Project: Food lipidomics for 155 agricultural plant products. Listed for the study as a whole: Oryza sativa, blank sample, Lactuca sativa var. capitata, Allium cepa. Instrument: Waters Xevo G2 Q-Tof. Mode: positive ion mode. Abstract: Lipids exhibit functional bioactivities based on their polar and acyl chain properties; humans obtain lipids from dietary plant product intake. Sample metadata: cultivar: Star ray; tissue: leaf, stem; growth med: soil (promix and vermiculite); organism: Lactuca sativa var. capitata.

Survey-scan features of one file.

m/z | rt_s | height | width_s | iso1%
907.531 | 693 | 3.6e2 | 3 | -
891.523 | 693 | 3.0e2 | 4 | -
758.560 | 693 | 3.5e2 | 8 | -
688.482 | 693 | 3.3e2 | 4 | -
409.378 | 694 | 7.2e2 | 2 | -
895.526 | 694 | 4.8e2 | 2 | -
1276.095 | 694 | 4.1e2 | 2 | -
892.560 | 694 | 3.5e2 | 2 | -
128.108 | 694 | 3.0e2 | 6 | -
712.495 | 694 | 8.0e2 | 2 | 30
766.752 | 694 | 4.7e2 | 2 | -
894.527 | 694 | 3.1e2 | 3 | -
169.137 | 695 | 8.2e2 | 3 | -
147.923 | 695 | 4.0e2 | 1 | -
716.519 | 695 | 3.0e2 | 5 | -
139.123 | 695 | 3.5e2 | 10 | -
171.149 | 695 | 4.6e2 | 3 | -
149.024 | 696 | 9.0e2 | 10 | -
690.509 | 696 | 8.2e2 | 4 | -
156.135 | 697 | 3.2e2 | 1 | -
279.153 | 697 | 3.1e2 | 2 | -
871.575 | 697 | 1.1e3 | 11 | -
169.133 | 697 | 6.8e2 | 9 | -
690.524 | 697 | 5.3e2 | 1 | -
183.150 | 697 | 4.8e2 | 2 | -
893.545 | 698 | 6.0e2 | 1 | -
758.562 | 698 | 3.6e2 | 3 | -
147.931 | 698 | 1.1e3 | 3 | -
688.478 | 698 | 7.0e2 | 1 | -
392.289 | 698 | 3.5e2 | 3 | -
756.569 | 699 | 3.0e2 | 1 | -
690.504 | 700 | 8.6e2 | 2 | -
758.584 | 700 | 3.5e2 | 2 | -
712.522 | 700 | 3.1e2 | 4 | -
695.462 | 700 | 3.4e2 | 5 | -
413.265 | 700 | 3.9e2 | 1 | -
1388.304 | 701 | 6.5e2 | 1 | -
713.496 | 701 | 3.3e2 | 1 | -
690.517 | 701 | 6.7e2 | 2 | 52
170.128 | 701 | 9.5e2 | 8 | -
